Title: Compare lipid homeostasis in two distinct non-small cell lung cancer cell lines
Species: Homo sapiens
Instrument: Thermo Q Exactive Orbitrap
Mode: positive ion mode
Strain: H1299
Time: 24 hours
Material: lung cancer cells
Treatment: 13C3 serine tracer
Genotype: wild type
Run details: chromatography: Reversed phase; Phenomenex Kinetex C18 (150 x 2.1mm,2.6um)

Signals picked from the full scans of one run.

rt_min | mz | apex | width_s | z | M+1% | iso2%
1.86 | 341.075 | 2.3e5 | 21 | - | - | -
1.86 | 397.171 | 2.1e5 | 13 | - | - | -
1.86 | 654.068 | 1.8e5 | 15 | - | - | -
1.86 | 599.977 | 1.8e5 | 9 | - | - | -
1.87 | 328.035 | 8.4e5 | 26 | - | - | -
1.87 | 598.014 | 8.1e5 | 25 | - | - | -
1.87 | 670.943 | 7.1e5 | 18 | - | - | -
1.87 | 656.966 | 6.9e5 | 21 | - | - | -
1.87 | 566.893 | 6.8e5 | 19 | - | - | -
1.87 | 316.027 | 6.7e5 | 24 | - | - | -
1.87 | 464.117 | 6.6e5 | 18 | - | - | -
1.87 | 413.005 | 6.0e5 | 24 | - | - | -
1.87 | 728.902 | 5.1e5 | 16 | - | - | -
1.87 | 612.922 | 2.8e5 | 23 | - | - | -
1.87 | 344.009 | 2.6e5 | 15 | - | - | -
1.87 | 390.051 | 1.9e5 | 10 | - | - | -
1.87 | 273.980 | 1.8e5 | 3 | - | - | -
1.87 | 372.102 | 1.7e5 | 5 | - | - | -
1.88 | 588.940 | 1.2e6 | 19 | 1 | 16 | -
1.88 | 419.153 | 1.0e6 | 14 | - | - | -
1.88 | 537.195 | 9.8e5 | 16 | - | - | -
1.88 | 333.992 | 5.2e5 | 25 | - | - | -
1.88 | 519.052 | 5.2e5 | 19 | - | - | -
1.88 | 342.030 | 5.1e5 | 19 | - | - | -
1.88 | 409.963 | 5.1e5 | 27 | - | - | -
1.88 | 730.899 | 3.8e5 | 18 | - | - | -
1.88 | 554.964 | 3.3e5 | 23 | - | - | -
1.88 | 572.065 | 3.0e5 | 26 | - | - | -
1.88 | 548.021 | 2.7e5 | 21 | - | - | -
1.88 | 332.001 | 2.4e5 | 21 | - | - | -
1.88 | 302.944 | 2.2e5 | 19 | - | - | -
1.88 | 579.008 | 2.2e5 | 13 | - | - | -
1.89 | 736.972 | 1.2e6 | 23 | - | - | -
1.89 | 271.002 | 6.1e5 | 39 | - | - | -
1.89 | 552.967 | 4.7e5 | 22 | - | - | -
1.89 | 530.146 | 3.7e5 | 13 | - | - | -
1.89 | 324.041 | 3.3e5 | 26 | - | - | -
1.89 | 422.074 | 2.9e5 | 20 | - | - | -
1.89 | 377.106 | 2.7e5 | 16 | - | - | -
1.89 | 414.041 | 2.7e5 | 29 | - | - | -
1.89 | 466.018 | 2.7e5 | 25 | - | - | -
1.89 | 662.873 | 2.3e5 | 14 | - | - | -
1.89 | 500.088 | 1.9e5 | 6 | - | - | -
1.89 | 379.112 | 1.9e5 | 10 | - | - | -
1.90 | 434.008 | 1.7e6 | 27 | 1 | 20 | -
1.90 | 437.049 | 6.9e5 | 19 | - | - | -
1.90 | 601.056 | 3.9e5 | 19 | - | - | -
1.90 | 655.973 | 3.5e5 | 23 | - | - | -
1.90 | 542.019 | 3.1e5 | 18 | - | - | -
1.90 | 292.876 | 2.6e5 | 17 | - | - | -
1.90 | 408.059 | 2.5e5 | 23 | - | - | -
1.90 | 532.005 | 2.1e5 | 25 | - | - | -
1.90 | 290.938 | 2.0e5 | 21 | - | - | -
1.90 | 453.023 | 2.0e5 | 13 | - | - | -
1.91 | 646.899 | 6.6e5 | 19 | - | - | -
1.91 | 590.937 | 4.6e5 | 19 | - | - | -
1.91 | 738.969 | 3.9e5 | 23 | - | - | -
1.91 | 545.018 | 3.1e5 | 24 | - | - | -
1.91 | 463.015 | 3.0e5 | 27 | - | - | -
1.91 | 672.940 | 2.9e5 | 18 | - | - | -
1.91 | 295.025 | 2.6e5 | 19 | - | - | -
1.91 | 359.091 | 2.5e5 | 17 | - | - | -
1.91 | 412.104 | 2.4e5 | 9 | - | - | -
1.91 | 532.979 | 2.3e5 | 14 | - | - | -
1.91 | 371.020 | 6.5e5 | 17 | - | - | -
1.91 | 440.908 | 5.6e5 | 18 | - | - | -
1.91 | 391.121 | 5.3e5 | 14 | - | - | -
1.91 | 504.078 | 3.6e5 | 25 | - | - | -
1.91 | 287.993 | 2.5e5 | 35 | - | - | -
1.91 | 613.988 | 2.4e5 | 10 | - | - | -
1.92 | 374.056 | 5.5e5 | 23 | - | - | -
1.92 | 694.988 | 5.4e5 | 22 | - | - | -
1.92 | 314.983 | 4.4e5 | 20 | - | - | -
1.92 | 490.062 | 3.7e5 | 24 | - | - | -
1.92 | 604.914 | 2.9e5 | 18 | - | - | -
1.92 | 418.860 | 2.2e5 | 16 | - | - | -
1.92 | 398.030 | 2.2e5 | 18 | - | - | -
1.92 | 354.092 | 1.9e5 | 9 | - | - | -
1.92 | 457.068 | 1.8e5 | 7 | - | - | -
1.93 | 516.011 | 1.6e6 | 25 | 1 | 21 | -
1.93 | 464.952 | 6.4e5 | 20 | - | - | -
1.93 | 392.105 | 4.7e5 | 15 | - | - | -
1.93 | 441.094 | 3.0e5 | 12 | - | - | -
1.93 | 384.077 | 2.9e5 | 14 | - | - | -
1.93 | 435.127 | 2.6e5 | 16 | - | - | -
1.93 | 501.156 | 2.2e5 | 10 | - | - | -
1.93 | 460.072 | 2.1e5 | 12 | - | - | -
1.93 | 443.062 | 2.0e5 | 13 | - | - | -
1.93 | 668.084 | 1.9e5 | 15 | - | - | -
1.94 | 302.074 | 1.3e6 | 14 | - | - | -
1.94 | 356.045 | 5.0e5 | 18 | - | - | -
1.94 | 546.955 | 4.6e5 | 19 | - | - | -
1.94 | 442.905 | 2.5e5 | 17 | - | - | -
1.94 | 515.058 | 2.4e5 | 7 | - | - | -
1.94 | 524.908 | 2.1e5 | 16 | - | - | -
1.94 | 420.054 | 2.0e5 | 13 | - | - | -
1.95 | 612.985 | 1.3e6 | 19 | - | - | -
1.95 | 444.098 | 6.4e5 | 13 | - | - | -
1.95 | 392.043 | 5.2e5 | 23 | - | - | -
1.95 | 522.911 | 4.6e5 | 17 | - | - | -
1.95 | 467.153 | 2.3e5 | 15 | - | - | -
1.95 | 535.026 | 2.1e5 | 13 | - | - | -
1.95 | 515.172 | 2.0e5 | 9 | - | - | -
1.96 | 310.040 | 1.2e6 | 25 | - | - | -
1.96 | 378.069 | 9.8e5 | 14 | 1 | 15 | -
1.96 | 409.271 | 7.5e5 | 72 | - | - | -
1.96 | 449.982 | 4.9e5 | 19 | - | - | -
1.96 | 474.046 | 4.8e5 | 24 | - | - | -
1.96 | 586.081 | 2.8e5 | 22 | - | - | -
1.96 | 599.015 | 2.4e5 | 19 | - | - | -
1.96 | 542.075 | 2.0e5 | 9 | - | - | -
1.97 | 526.101 | 4.8e5 | 11 | - | - | -
1.97 | 556.049 | 2.2e5 | 20 | - | - | -
1.97 | 268.163 | 2.1e5 | 22 | - | - | -
1.98 | 300.946 | 1.3e6 | 24 | - | - | -
1.98 | 531.985 | 4.9e5 | 18 | - | - | -
1.98 | 450.002 | 3.3e5 | 25 | - | - | -
1.98 | 450.976 | 3.3e5 | 24 | - | - | -
1.98 | 368.973 | 2.5e5 | 24 | - | - | -
1.98 | 628.958 | 2.4e5 | 15 | - | - | -
1.99 | 367.979 | 3.2e5 | 20 | - | - | -
1.99 | 326.014 | 2.1e5 | 17 | - | - | -
2.00 | 382.949 | 4.8e5 | 21 | - | - | -
2.01 | 352.005 | 6.6e5 | 30 | 1 | 21 | -
2.01 | 434.142 | 2.3e5 | 30 | - | - | -
2.01 | 254.983 | 1.7e5 | 21 | - | - | -
2.03 | 292.960 | 4.2e5 | 29 | - | - | -
2.04 | 449.146 | 1.9e5 | 6 | - | - | -
2.05 | 328.139 | 2.1e5 | 23 | - | - | -
2.08 | 284.993 | 2.2e5 | 34 | - | - | -
2.10 | 390.994 | 2.4e5 | 34 | - | - | -
2.11 | 448.999 | 1.9e5 | 30 | - | - | -
2.12 | 613.005 | 1.8e5 | 23 | - | - | -
2.17 | 531.002 | 2.6e5 | 32 | - | - | -
2.17 | 456.966 | 1.8e5 | 28 | - | - | -
2.34 | 337.172 | 2.6e5 | 48 | - | - | -
2.39 | 281.051 | 1.2e6 | 47 | - | - | -
2.39 | 298.082 | 7.7e5 | 107 | - | - | -
2.40 | 282.051 | 2.1e5 | 53 | - | - | -
2.45 | 508.991 | 2.4e5 | 55 | - | - | -
2.52 | 399.250 | 4.1e5 | 3 | - | - | -
2.53 | 262.981 | 3.4e5 | 29 | - | - | -
2.56 | 344.985 | 5.7e5 | 80 | 1 | 9 | -
2.64 | 426.988 | 2.1e5 | 68 | 1 | 13 | -
2.69 | 262.981 | 3.5e5 | 8 | 1 | 9 | -
2.86 | 262.982 | 3.7e5 | 6 | - | - | -
2.90 | 262.982 | 3.6e5 | 4 | - | - | -
3.05 | 262.982 | 3.8e5 | 64 | - | - | -
3.51 | 300.061 | 2.3e5 | 118 | - | - | -
3.52 | 299.062 | 1.2e6 | 138 | - | - | -
3.58 | 373.098 | 1.7e5 | 155 | - | - | -
3.64 | 372.100 | 2.0e5 | 155 | - | - | -
4.15 | 282.147 | 2.1e5 | 8 | 1 | 15 | 6
4.17 | 266.173 | 1.1e6 | 10 | 1 | 14 | -
4.18 | 514.284 | 3.4e5 | 14 | 1 | 26 | 5
4.23 | 606.349 | 3.0e5 | 7 | 1 | 34 | 6
4.24 | 611.304 | 3.7e5 | 7 | 1 | 32 | 6
4.26 | 576.237 | 1.9e5 | 8 | - | - | -
4.27 | 560.263 | 1.2e6 | 7 | 1 | 26 | 4
4.28 | 462.267 | 1.4e6 | 7 | 1 | 28 | 5
4.28 | 336.129 | 7.5e5 | 7 | 1 | 13 | -
4.28 | 496.273 | 5.3e5 | 6 | 1 | 29 | -
4.28 | 556.224 | 4.4e5 | 7 | 1 | 24 | 5
4.29 | 554.255 | 2.6e5 | 6 | 1 | 32 | 16
4.32 | 299.162 | 2.9e5 | 8 | - | - | -
4.43 | 620.365 | 6.5e5 | 6 | 1 | 33 | 6
4.43 | 625.320 | 6.0e5 | 6 | 1 | 30 | 6
4.45 | 331.205 | 4.5e5 | 6 | 1 | 15 | 4
4.55 | 557.247 | 2.2e5 | 5 | 1 | 28 | 8
4.56 | 464.283 | 6.0e5 | 6 | 1 | 26 | 4
4.56 | 384.215 | 2.0e5 | 6 | 1 | 17 | -
4.58 | 311.185 | 2.9e5 | 6 | 1 | 17 | -
4.58 | 597.325 | 2.4e5 | 6 | 1 | 30 | -
4.64 | 576.237 | 2.6e5 | 6 | 1 | 29 | -
4.64 | 554.255 | 2.9e5 | 5 | - | - | -
4.64 | 349.143 | 2.6e5 | 5 | 1 | 25 | -
4.64 | 554.246 | 2.1e5 | 5 | 1 | 26 | 23
4.65 | 560.263 | 1.5e6 | 6 | 1 | 27 | 3
4.65 | 618.221 | 1.8e5 | 6 | 1 | 28 | 30
4.71 | 431.277 | 2.2e5 | 6 | 1 | 38 | -
4.73 | 566.281 | 2.6e5 | 18 | 1 | 25 | -
4.78 | 615.404 | 1.8e5 | 5 | 1 | 34 | -
4.81 | 548.299 | 3.4e5 | 6 | 1 | 28 | -
4.82 | 282.204 | 1.3e6 | 6 | 1 | 16 | -
4.83 | 298.178 | 1.8e5 | 6 | - | - | -
4.84 | 317.173 | 1.1e6 | 7 | 1 | 17 | -
4.84 | 277.180 | 4.1e5 | 7 | 1 | 16 | -
4.84 | 299.162 | 2.9e5 | 9 | 1 | 18 | -
4.84 | 333.146 | 2.2e5 | 7 | 1 | 17 | 8
4.85 | 652.318 | 5.0e5 | 12 | 1 | 28 | 7
4.86 | 502.193 | 1.1e6 | 8 | 1 | 24 | 7
4.87 | 507.148 | 1.7e5 | 8 | 1 | 24 | -
4.93 | 558.422 | 1.8e5 | 17 | - | - | -
4.95 | 464.283 | 8.2e5 | 5 | 1 | 29 | 4
4.95 | 517.331 | 2.2e5 | 5 | 1 | 32 | -
4.95 | 522.286 | 2.0e5 | 5 | 1 | 36 | -
4.96 | 250.178 | 2.4e5 | 8 | 1 | 14 | -
4.98 | 293.041 | 3.9e5 | 5 | 1 | 16 | 8
4.99 | 343.188 | 9.3e5 | 8 | 1 | 14 | -
4.99 | 738.355 | 5.6e5 | 7 | 1 | 32 | 9
4.99 | 279.093 | 7.8e5 | 5 | 1 | 18 | -
4.99 | 543.146 | 5.2e5 | 9 | 1 | 23 | 8
4.99 | 565.128 | 2.1e5 | 9 | 1 | 27 | 11
5.00 | 393.286 | 1.7e6 | 6 | 1 | 22 | 3
5.00 | 376.259 | 1.6e6 | 6 | 1 | 21 | -
5.00 | 521.164 | 1.2e6 | 9 | 1 | 25 | 7
5.00 | 253.180 | 1.8e5 | 8 | - | - | -
5.03 | 449.149 | 4.1e5 | 5 | 1 | 19 | -
5.03 | 466.176 | 2.6e5 | 5 | 1 | 22 | -
5.03 | 395.240 | 2.0e5 | 6 | 1 | 19 | -
5.05 | 522.286 | 2.2e5 | 5 | - | - | -
5.06 | 482.294 | 3.1e5 | 5 | 1 | 27 | -
5.07 | 500.304 | 4.9e5 | 5 | 1 | 28 | 5
5.07 | 295.227 | 2.5e5 | 33 | 1 | 17 | -
5.08 | 306.290 | 3.8e5 | 6 | 1 | 17 | -
5.10 | 276.196 | 7.7e5 | 22 | - | - | -
5.10 | 406.223 | 2.1e5 | 5 | 1 | 24 | -
5.12 | 530.225 | 7.1e5 | 9 | 1 | 21 | 5
5.12 | 524.322 | 2.2e5 | 6 | - | - | -
5.12 | 616.464 | 1.9e5 | 15 | 1 | 31 | -
5.13 | 317.151 | 4.3e5 | 5 | 1 | 16 | -
5.13 | 277.144 | 3.8e5 | 19 | 1 | 19 | -
5.16 | 316.188 | 3.3e5 | 20 | - | - | -
5.16 | 277.200 | 2.9e5 | 9 | 1 | 11 | -
5.22 | 329.232 | 2.1e5 | 7 | 1 | 18 | -
5.24 | 296.222 | 2.2e5 | 5 | 1 | 15 | -
5.25 | 331.002 | 4.4e5 | 18 | 1 | 9 | -
5.26 | 327.008 | 1.3e6 | 19 | 1 | 11 | 97
5.26 | 251.000 | 3.8e5 | 18 | 1 | 7 | 73
5.27 | 674.506 | 2.1e5 | 9 | 1 | 36 | -
5.29 | 281.172 | 1.8e5 | 12 | 1 | 14 | -
5.38 | 341.154 | 1.8e5 | 5 | 1 | 24 | -
5.39 | 359.164 | 4.5e5 | 5 | 1 | 23 | -
5.39 | 381.146 | 2.5e5 | 5 | 1 | 27 | -
5.40 | 335.164 | 1.8e5 | 8 | 1 | 22 | -
5.43 | 337.105 | 4.6e5 | 9 | 1 | 19 | -
5.43 | 451.314 | 2.1e5 | 5 | 2 | 52 | -
5.44 | 429.301 | 3.5e5 | 6 | 2 | 45 | -
5.45 | 407.288 | 4.6e5 | 5 | 2 | 41 | -
5.45 | 315.123 | 2.5e5 | 9 | 1 | 20 | -
5.45 | 260.168 | 1.9e5 | 6 | 1 | 14 | -
5.45 | 272.222 | 1.7e5 | 7 | 1 | 16 | -
5.46 | 385.275 | 4.3e5 | 5 | 2 | 35 | -
5.46 | 494.311 | 3.2e5 | 5 | 1 | 25 | -
5.47 | 708.490 | 3.9e5 | 5 | 1 | 39 | 9
5.48 | 664.464 | 5.4e5 | 5 | 1 | 34 | 8
5.48 | 744.421 | 1.8e5 | 5 | 1 | 37 | -
5.49 | 620.437 | 6.3e5 | 5 | 1 | 34 | 6
5.49 | 269.211 | 2.6e5 | 28 | 1 | 18 | -
5.49 | 700.394 | 1.9e5 | 5 | 1 | 35 | -
5.51 | 576.411 | 5.6e5 | 5 | 1 | 29 | 7
5.51 | 656.368 | 2.4e5 | 5 | 1 | 36 | -
5.52 | 612.342 | 3.6e5 | 5 | 1 | 30 | -
5.52 | 532.385 | 3.2e5 | 5 | 1 | 28 | -
5.53 | 568.315 | 4.1e5 | 5 | 1 | 23 | -
5.53 | 524.289 | 2.5e5 | 5 | 1 | 23 | -
5.54 | 293.209 | 7.7e5 | 28 | - | - | -
5.54 | 271.227 | 3.9e5 | 19 | 1 | 19 | -
5.55 | 315.196 | 7.1e5 | 10 | 1 | 19 | -
5.55 | 524.163 | 2.4e5 | 11 | 1 | 18 | -
5.55 | 255.232 | 1.8e5 | 32 | - | - | -
5.56 | 295.225 | 2.8e5 | 9 | - | - | -
5.60 | 359.164 | 6.1e5 | 5 | 1 | 22 | -
5.60 | 381.146 | 4.9e5 | 5 | 1 | 24 | -
5.61 | 341.154 | 5.6e5 | 5 | 1 | 25 | -
5.63 | 272.258 | 2.0e5 | 7 | 1 | 17 | -
5.64 | 387.193 | 9.3e5 | 5 | 1 | 19 | -
5.64 | 304.300 | 3.5e5 | 8 | 1 | 22 | -
5.65 | 271.274 | 3.6e5 | 6 | 1 | 16 | -
5.65 | 353.137 | 2.2e5 | 5 | 1 | 14 | 16
5.66 | 326.200 | 8.5e5 | 5 | 1 | 14 | 7
5.66 | 313.180 | 2.2e5 | 10 | - | - | -
5.67 | 270.316 | 5.9e5 | 7 | - | - | -
5.67 | 331.155 | 4.0e5 | 5 | 1 | 13 | 13
5.67 | 381.251 | 3.8e5 | 5 | 1 | 21 | -
5.70 | 289.180 | 1.1e6 | 10 | 1 | 20 | -
5.72 | 311.126 | 9.3e5 | 5 | 1 | 12 | 5
5.73 | 309.206 | 1.5e6 | 9 | 1 | 18 | 2
5.75 | 253.216 | 5.3e5 | 25 | 1 | 16 | -
5.77 | 588.175 | 2.0e5 | 15 | 1 | 22 | -
5.81 | 343.131 | 1.1e6 | 7 | 1 | 17 | 4
5.81 | 316.194 | 6.1e5 | 6 | 1 | 15 | -
5.81 | 285.290 | 4.1e5 | 9 | 1 | 20 | -
5.81 | 663.274 | 2.7e5 | 5 | 1 | 37 | -
5.81 | 641.292 | 2.3e5 | 5 | 1 | 39 | -
5.82 | 536.322 | 4.3e5 | 8 | - | - | -
5.85 | 274.274 | 1.1e6 | 6 | 1 | 16 | -
5.85 | 279.196 | 3.0e5 | 9 | 1 | 16 | -
5.85 | 285.185 | 2.3e5 | 11 | 1 | 19 | -
5.86 | 418.222 | 3.0e5 | 5 | 1 | 28 | -
5.89 | 327.078 | 9.9e5 | 6 | 1 | 16 | -
5.89 | 323.267 | 2.3e5 | 7 | 1 | 21 | -
5.90 | 434.311 | 9.7e5 | 6 | 1 | 22 | 3
5.90 | 331.188 | 5.0e5 | 5 | 1 | 19 | -
5.90 | 652.188 | 2.0e5 | 14 | 1 | 27 | -
5.91 | 355.152 | 2.9e5 | 5 | 1 | 15 | -
5.92 | 428.891 | 1.1e6 | 7 | 1 | 9 | -
5.92 | 594.161 | 7.9e5 | 6 | 1 | 32 | 6
5.92 | 291.195 | 7.4e5 | 5 | 1 | 19 | -
5.92 | 434.882 | 6.6e5 | 7 | 1 | 9 | 23
5.92 | 495.340 | 1.9e5 | 5 | 2 | 51 | -
5.93 | 452.870 | 3.2e5 | 7 | 1 | 12 | 92
5.94 | 277.180 | 6.8e5 | 6 | 1 | 16 | -
5.94 | 299.162 | 4.9e5 | 6 | 1 | 19 | -
5.95 | 473.327 | 2.5e5 | 6 | 2 | 42 | -
5.97 | 253.216 | 3.2e5 | 7 | 1 | 19 | -
5.99 | 331.151 | 5.4e5 | 5 | 1 | 14 | 8
5.99 | 451.314 | 2.6e5 | 5 | 2 | 57 | -
6.00 | 355.215 | 3.3e5 | 5 | 1 | 19 | -
6.00 | 556.442 | 2.6e5 | 5 | 1 | 29 | -
6.00 | 399.179 | 2.1e5 | 5 | 1 | 16 | -
6.01 | 271.169 | 7.7e5 | 9 | 1 | 19 | -
6.01 | 275.258 | 5.8e5 | 5 | 1 | 17 | -
6.01 | 377.197 | 3.3e5 | 5 | 1 | 15 | -
6.01 | 292.285 | 2.1e5 | 5 | 1 | 17 | -
6.01 | 512.416 | 4.2e5 | 5 | 1 | 28 | -
6.01 | 429.301 | 3.1e5 | 6 | 2 | 42 | -
6.01 | 321.263 | 1.8e5 | 7 | 1 | 24 | -
6.02 | 468.390 | 7.1e5 | 5 | 1 | 22 | 4
6.03 | 319.284 | 8.8e5 | 5 | 1 | 20 | -
6.03 | 424.363 | 8.2e5 | 5 | 1 | 21 | -
6.03 | 336.311 | 7.9e5 | 5 | 1 | 18 | -
6.03 | 380.337 | 7.8e5 | 5 | 1 | 21 | -
6.03 | 363.310 | 4.5e5 | 5 | 1 | 21 | -
6.03 | 416.268 | 4.5e5 | 5 | 1 | 20 | -
6.03 | 421.223 | 4.0e5 | 5 | 1 | 18 | -
6.04 | 460.294 | 7.4e5 | 5 | 1 | 24 | -
6.04 | 504.320 | 4.2e5 | 5 | 1 | 24 | -
6.05 | 407.288 | 2.5e5 | 5 | 2 | 41 | -
6.06 | 277.237 | 6.3e5 | 6 | 1 | 16 | -
6.07 | 365.136 | 4.7e5 | 6 | 1 | 23 | -
6.08 | 288.253 | 9.2e5 | 6 | 1 | 16 | -
6.08 | 364.269 | 3.4e5 | 6 | 1 | 14 | -
6.08 | 269.247 | 3.1e5 | 7 | 1 | 20 | -
6.08 | 489.298 | 7.3e5 | 5 | 1 | 22 | -
6.08 | 343.154 | 5.4e5 | 7 | 1 | 23 | -
6.08 | 434.311 | 3.2e5 | 7 | - | - | -
6.09 | 358.150 | 2.5e5 | 9 | - | - | -
6.10 | 373.121 | 2.4e5 | 8 | 1 | 17 | -
6.10 | 279.232 | 2.4e5 | 31 | - | - | -
6.10 | 647.341 | 2.1e5 | 6 | 1 | 39 | -
6.11 | 329.154 | 8.4e5 | 5 | 1 | 23 | -
6.11 | 669.323 | 7.9e5 | 6 | 1 | 37 | 7
6.11 | 691.305 | 7.2e5 | 6 | 1 | 34 | 6
6.12 | 357.147 | 1.5e6 | 9 | - | - | -
6.12 | 327.174 | 6.1e5 | 5 | 1 | 24 | -
6.12 | 309.164 | 2.1e5 | 6 | 1 | 22 | -
6.14 | 407.196 | 2.0e5 | 6 | 1 | 28 | -
6.15 | 297.242 | 2.6e5 | 24 | - | - | -
6.15 | 299.269 | 2.4e5 | 9 | - | - | -
6.16 | 413.230 | 3.3e5 | 6 | 1 | 20 | -
6.17 | 440.268 | 1.2e6 | 5 | 1 | 20 | 4
6.17 | 423.241 | 3.7e5 | 5 | 1 | 18 | -
6.17 | 445.223 | 3.7e5 | 5 | 1 | 19 | -
6.17 | 467.205 | 1.9e5 | 5 | 1 | 25 | -
6.19 | 498.285 | 1.9e5 | 5 | 1 | 23 | -
6.20 | 304.290 | 9.8e5 | 6 | 1 | 20 | -
6.20 | 293.208 | 2.1e5 | 6 | - | - | -
6.20 | 568.387 | 2.0e5 | 6 | 2 | 53 | -
6.21 | 345.185 | 2.5e5 | 7 | - | - | -
6.21 | 361.274 | 2.4e5 | 5 | 1 | 22 | -
6.22 | 586.301 | 1.5e6 | 5 | 1 | 24 | 5
6.22 | 564.319 | 9.2e5 | 5 | 1 | 24 | 5
6.22 | 291.253 | 3.5e5 | 8 | 1 | 17 | -
6.22 | 528.298 | 1.8e5 | 5 | 1 | 35 | -
6.22 | 484.384 | 1.8e5 | 5 | 1 | 22 | -
6.22 | 283.263 | 2.6e5 | 18 | - | - | -
6.22 | 608.283 | 2.3e5 | 6 | 1 | 28 | -
6.23 | 546.374 | 2.0e5 | 7 | 2 | 65 | -
6.24 | 511.280 | 1.4e6 | 6 | 1 | 20 | 3
6.24 | 471.288 | 2.3e5 | 6 | 1 | 24 | -
6.25 | 488.292 | 1.9e5 | 6 | - | - | -
6.26 | 533.262 | 3.0e5 | 6 | 1 | 18 | -
6.27 | 524.361 | 3.0e5 | 6 | 2 | 51 | -
6.27 | 285.185 | 2.1e5 | 8 | 1 | 20 | -
6.27 | 311.198 | 2.0e5 | 5 | 1 | 13 | -
6.28 | 440.358 | 2.0e5 | 6 | 1 | 18 | -
6.29 | 298.347 | 1.3e6 | 7 | 1 | 19 | -
6.29 | 299.162 | 5.7e5 | 5 | 1 | 11 | -
6.29 | 325.159 | 2.4e5 | 7 | 1 | 29 | -
6.29 | 421.232 | 1.0e6 | 5 | 1 | 19 | -
6.29 | 289.154 | 8.5e5 | 5 | 1 | 11 | -
6.29 | 332.331 | 8.0e5 | 14 | 1 | 24 | -
6.29 | 354.231 | 7.2e5 | 5 | 1 | 14 | 48
6.29 | 321.240 | 4.9e5 | 19 | - | - | -
6.29 | 359.186 | 2.3e5 | 5 | 1 | 15 | -
6.30 | 506.311 | 6.6e5 | 5 | 1 | 29 | 7
6.30 | 372.311 | 2.7e5 | 5 | 1 | 20 | -
6.31 | 259.154 | 1.4e6 | 5 | 1 | 13 | -
6.31 | 383.204 | 1.2e6 | 5 | 1 | 20 | -
6.31 | 251.143 | 6.9e5 | 6 | 1 | 17 | 6
6.31 | 378.249 | 3.8e5 | 5 | 1 | 18 | -
6.31 | 502.348 | 2.7e5 | 7 | 2 | 57 | -
6.31 | 489.285 | 2.0e5 | 5 | - | - | -
6.32 | 299.258 | 5.6e5 | 23 | 1 | 22 | -
6.32 | 367.167 | 2.2e5 | 6 | 1 | 24 | -
6.32 | 256.300 | 1.9e5 | 13 | 1 | 21 | -
6.32 | 511.267 | 1.8e5 | 5 | 1 | 37 | -
6.33 | 390.170 | 1.3e6 | 6 | 1 | 25 | 3
6.33 | 520.267 | 3.5e5 | 5 | 1 | 22 | -
